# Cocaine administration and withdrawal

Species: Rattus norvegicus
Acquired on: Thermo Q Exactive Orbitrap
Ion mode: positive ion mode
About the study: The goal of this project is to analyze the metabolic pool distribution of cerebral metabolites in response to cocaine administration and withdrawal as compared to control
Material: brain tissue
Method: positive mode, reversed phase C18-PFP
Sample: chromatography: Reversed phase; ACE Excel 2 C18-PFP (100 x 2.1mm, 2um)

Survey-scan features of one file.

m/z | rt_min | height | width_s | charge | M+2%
661.2 | 0.55 | 3.4e4 | 4 | - | -
333.7 | 0.55 | 3.2e4 | 3 | - | -
249.9 | 0.55 | 3.1e4 | 4 | - | -
429.3 | 0.55 | 3.0e4 | 2 | - | -
404.5 | 0.55 | 2.9e4 | 2 | - | -
205.9 | 0.55 | 2.8e4 | 4 | - | -
234.0 | 0.55 | 1.1e5 | 3 | - | -
180.9 | 0.55 | 8.7e4 | 5 | - | -
206.2 | 0.55 | 5.9e4 | 2 | - | -
120.2 | 0.55 | 5.4e4 | 3 | - | -
544.5 | 0.55 | 5.2e4 | 2 | - | -
174.0 | 0.55 | 5.1e4 | 3 | - | -
399.9 | 0.55 | 4.9e4 | 4 | - | -
445.0 | 0.55 | 4.6e4 | 3 | - | -
472.9 | 0.55 | 4.3e4 | 4 | - | -
142.6 | 0.55 | 4.3e4 | 3 | - | -
189.0 | 0.55 | 4.2e4 | 4 | - | -
704.6 | 0.55 | 4.1e4 | 2 | 1 | -
608.5 | 0.55 | 4.0e4 | 4 | - | -
483.2 | 0.55 | 3.8e4 | 2 | - | -
577.2 | 0.55 | 3.7e4 | 3 | - | -
432.3 | 0.55 | 3.7e4 | 3 | 1 | -
424.8 | 0.55 | 3.7e4 | 2 | - | -
516.8 | 0.55 | 3.7e4 | 2 | - | -
638.2 | 0.55 | 3.6e4 | 4 | - | -
465.9 | 0.55 | 3.6e4 | 3 | - | -
477.8 | 0.55 | 3.5e4 | 3 | - | -
686.8 | 0.55 | 3.4e4 | 6 | - | -
615.3 | 0.55 | 3.4e4 | 3 | - | -
468.7 | 0.55 | 3.4e4 | 3 | - | -
128.2 | 0.55 | 3.3e4 | 3 | - | -
599.4 | 0.55 | 3.2e4 | 4 | - | -
417.4 | 0.55 | 3.1e4 | 3 | - | -
504.7 | 0.55 | 3.1e4 | 2 | - | -
506.1 | 0.55 | 3.1e4 | 2 | - | -
431.0 | 0.55 | 3.1e4 | 5 | - | -
552.8 | 0.55 | 3.0e4 | 7 | - | -
515.6 | 0.55 | 3.0e4 | 5 | - | -
332.1 | 0.55 | 3.0e4 | 3 | - | -
869.8 | 0.55 | 2.9e4 | 7 | - | -
609.3 | 0.55 | 2.9e4 | 4 | - | -
500.0 | 0.55 | 2.9e4 | 3 | - | -
400.5 | 0.56 | 1.0e5 | 3 | - | -
190.1 | 0.56 | 9.2e4 | 4 | - | -
251.1 | 0.56 | 8.3e4 | 5 | - | -
265.2 | 0.56 | 7.7e4 | 3 | 1 | -
194.8 | 0.56 | 6.8e4 | 4 | - | -
415.8 | 0.56 | 6.7e4 | 3 | - | -
248.9 | 0.56 | 6.3e4 | 4 | - | -
414.6 | 0.56 | 5.5e4 | 3 | - | -
203.1 | 0.56 | 4.3e4 | 3 | - | -
286.6 | 0.56 | 4.3e4 | 3 | - | -
260.7 | 0.56 | 4.0e4 | 3 | - | -
672.8 | 0.56 | 3.9e4 | 8 | 1 | -
542.2 | 0.56 | 3.8e4 | 4 | - | -
522.5 | 0.56 | 3.7e4 | 3 | - | -
524.9 | 0.56 | 3.5e4 | 5 | - | -
538.1 | 0.56 | 3.4e4 | 4 | - | -
439.7 | 0.56 | 3.4e4 | 2 | - | -
932.8 | 0.56 | 3.1e4 | 5 | - | -
613.7 | 0.56 | 2.9e4 | 5 | - | -
541.4 | 0.56 | 2.9e4 | 5 | - | -
692.8 | 0.56 | 2.9e4 | 5 | - | -
262.8 | 0.57 | 5.3e4 | 4 | - | -
501.0 | 0.57 | 4.6e4 | 5 | - | -
516.1 | 0.57 | 3.9e4 | 3 | - | -
303.0 | 0.57 | 3.8e4 | 3 | - | -
486.2 | 0.57 | 3.7e4 | 5 | 1 | -
428.5 | 0.57 | 3.4e4 | 3 | - | -
416.7 | 0.57 | 3.3e4 | 4 | - | -
650.9 | 0.57 | 3.2e4 | 4 | - | -
215.1 | 0.57 | 5.3e4 | 2 | - | -
300.9 | 0.57 | 3.2e4 | 2 | - | -
540.7 | 0.59 | 2.9e4 | 2 | - | -
562.8 | 0.60 | 1.1e5 | 3 | - | -
80.2 | 0.60 | 9.9e4 | 4 | - | -
578.7 | 0.60 | 9.6e4 | 3 | - | -
646.6 | 0.60 | 8.7e4 | 3 | 1 | -
630.5 | 0.60 | 8.3e4 | 4 | 1 | -
159.1 | 0.60 | 7.5e4 | 3 | - | -
99.1 | 0.60 | 6.9e4 | 4 | - | -
603.8 | 0.60 | 5.9e4 | 3 | 1 | -
594.7 | 0.60 | 5.8e4 | 4 | - | -
496.8 | 0.60 | 5.4e4 | 4 | - | -
672.2 | 0.60 | 4.4e4 | 6 | - | -
750.6 | 0.60 | 4.0e4 | 5 | - | -
687.9 | 0.60 | 4.0e4 | 4 | - | -
610.8 | 0.60 | 4.0e4 | 4 | - | -
528.6 | 0.60 | 3.9e4 | 2 | - | -
678.7 | 0.60 | 3.7e4 | 4 | - | -
850.6 | 0.60 | 3.7e4 | 4 | - | -
436.1 | 0.60 | 3.4e4 | 7 | - | -
352.0 | 0.60 | 3.2e4 | 4 | - | -
542.8 | 0.60 | 3.1e4 | 4 | - | -
695.7 | 0.60 | 3.1e4 | 4 | - | -
290.9 | 0.61 | 1.3e5 | 2 | - | -
478.8 | 0.61 | 1.2e5 | 2 | - | -
510.7 | 0.61 | 1.1e5 | 3 | - | -
85.1 | 0.61 | 9.1e4 | 4 | - | -
714.6 | 0.61 | 8.2e4 | 2 | - | -
546.7 | 0.61 | 7.9e4 | 3 | 1 | -
614.7 | 0.61 | 7.2e4 | 3 | 1 | -
394.7 | 0.61 | 7.1e4 | 2 | - | -
462.8 | 0.61 | 6.4e4 | 3 | - | -
698.6 | 0.61 | 6.4e4 | 3 | - | -
682.6 | 0.61 | 6.2e4 | 3 | - | -
596.0 | 0.61 | 4.4e4 | 5 | - | -
766.7 | 0.61 | 4.4e4 | 4 | - | -
798.5 | 0.61 | 4.4e4 | 4 | - | -
619.7 | 0.61 | 4.3e4 | 6 | - | -
598.7 | 0.61 | 4.1e4 | 3 | - | -
739.7 | 0.61 | 4.1e4 | 5 | - | -
227.1 | 0.61 | 3.9e4 | 3 | - | -
344.8 | 0.61 | 3.9e4 | 3 | - | -
834.6 | 0.61 | 3.7e4 | 4 | - | -
862.3 | 0.61 | 3.7e4 | 4 | - | -
952.8 | 0.61 | 3.4e4 | 4 | - | -
261.0 | 0.61 | 3.3e4 | 3 | - | -
950.6 | 0.61 | 3.3e4 | 2 | - | -
552.0 | 0.61 | 3.2e4 | 5 | - | -
694.5 | 0.61 | 2.9e4 | 8 | - | -
442.8 | 0.61 | 1.0e5 | 2 | - | -
730.5 | 0.61 | 6.8e4 | 3 | - | -
648.7 | 0.61 | 6.3e4 | 3 | 1 | -
587.8 | 0.61 | 6.1e4 | 3 | - | -
109.0 | 0.61 | 5.9e4 | 3 | - | -
782.4 | 0.61 | 5.3e4 | 2 | 1 | -
571.9 | 0.61 | 5.1e4 | 5 | 1 | -
802.1 | 0.61 | 5.1e4 | 3 | - | -
746.4 | 0.61 | 4.9e4 | 4 | 1 | -
814.4 | 0.61 | 4.8e4 | 3 | 1 | -
564.8 | 0.61 | 4.6e4 | 3 | - | -
632.8 | 0.61 | 4.6e4 | 3 | - | -
480.8 | 0.61 | 4.5e4 | 3 | - | -
444.7 | 0.61 | 4.5e4 | 3 | - | -
655.7 | 0.61 | 4.4e4 | 4 | - | -
428.8 | 0.61 | 4.3e4 | 3 | - | -
374.8 | 0.61 | 4.2e4 | 2 | - | -
284.0 | 0.61 | 4.0e4 | 3 | - | -
968.9 | 0.61 | 4.0e4 | 3 | - | -
616.8 | 0.61 | 4.0e4 | 5 | - | -
892.6 | 0.61 | 3.9e4 | 5 | - | -
629.9 | 0.61 | 3.8e4 | 3 | - | -
200.2 | 0.61 | 3.5e4 | 5 | - | -
612.6 | 0.61 | 3.5e4 | 4 | - | -
724.0 | 0.61 | 3.3e4 | 6 | - | -
637.6 | 0.61 | 3.3e4 | 4 | - | -
690.9 | 0.61 | 3.2e4 | 3 | - | -
623.9 | 0.61 | 3.2e4 | 8 | - | -
897.9 | 0.61 | 3.2e4 | 2 | - | -
934.5 | 0.61 | 3.2e4 | 3 | - | -
232.1 | 0.62 | 1.2e5 | 2 | - | -
296.9 | 0.62 | 1.2e5 | 2 | - | -
310.8 | 0.62 | 9.4e4 | 3 | - | -
526.5 | 0.62 | 8.4e4 | 3 | - | -
300.1 | 0.62 | 7.3e4 | 2 | - | -
835.6 | 0.62 | 7.0e4 | 2 | - | -
530.7 | 0.62 | 6.8e4 | 3 | - | -
978.7 | 0.62 | 6.6e4 | 2 | - | -
716.6 | 0.62 | 5.9e4 | 2 | - | -
859.7 | 0.62 | 5.9e4 | 3 | - | -
635.3 | 0.62 | 5.7e4 | 2 | - | -
825.0 | 0.62 | 5.7e4 | 2 | - | -
452.0 | 0.62 | 5.5e4 | 2 | - | -
537.7 | 0.62 | 5.4e4 | 3 | - | -
662.0 | 0.62 | 5.4e4 | 5 | - | -
900.6 | 0.62 | 5.4e4 | 3 | - | -
642.1 | 0.62 | 5.3e4 | 3 | - | -
807.0 | 0.62 | 5.2e4 | 2 | - | -
945.1 | 0.62 | 5.2e4 | 4 | 1 | -
695.2 | 0.62 | 5.1e4 | 2 | - | -
527.8 | 0.62 | 5.0e4 | 2 | - | -
826.5 | 0.62 | 5.0e4 | 3 | 1 | -
974.4 | 0.62 | 4.9e4 | 3 | - | -
935.8 | 0.62 | 4.9e4 | 3 | - | -
759.1 | 0.62 | 4.8e4 | 2 | - | -
613.0 | 0.62 | 4.6e4 | 3 | - | -
383.9 | 0.62 | 4.5e4 | 2 | - | -
885.6 | 0.62 | 4.5e4 | 2 | - | -
669.1 | 0.62 | 4.5e4 | 3 | - | -
816.1 | 0.62 | 4.5e4 | 2 | 1 | -
764.6 | 0.62 | 4.2e4 | 3 | - | -
867.4 | 0.62 | 4.1e4 | 4 | - | -
762.5 | 0.62 | 4.1e4 | 2 | - | -
740.8 | 0.62 | 4.1e4 | 5 | - | -
512.0 | 0.62 | 4.1e4 | 3 | - | -
520.7 | 0.62 | 4.1e4 | 2 | - | -
605.7 | 0.62 | 4.1e4 | 4 | - | -
665.6 | 0.62 | 4.1e4 | 3 | - | -
573.5 | 0.62 | 4.1e4 | 2 | - | -
738.9 | 0.62 | 4.0e4 | 4 | - | -
706.9 | 0.62 | 4.0e4 | 3 | - | -
866.4 | 0.62 | 4.0e4 | 3 | - | -
609.8 | 0.62 | 4.0e4 | 3 | - | -
858.4 | 0.62 | 4.0e4 | 3 | - | -
558.5 | 0.62 | 4.0e4 | 7 | - | -
809.9 | 0.62 | 3.9e4 | 5 | - | -
510.0 | 0.62 | 3.9e4 | 3 | - | -
593.8 | 0.62 | 3.9e4 | 5 | - | -
561.5 | 0.62 | 3.9e4 | 6 | - | -
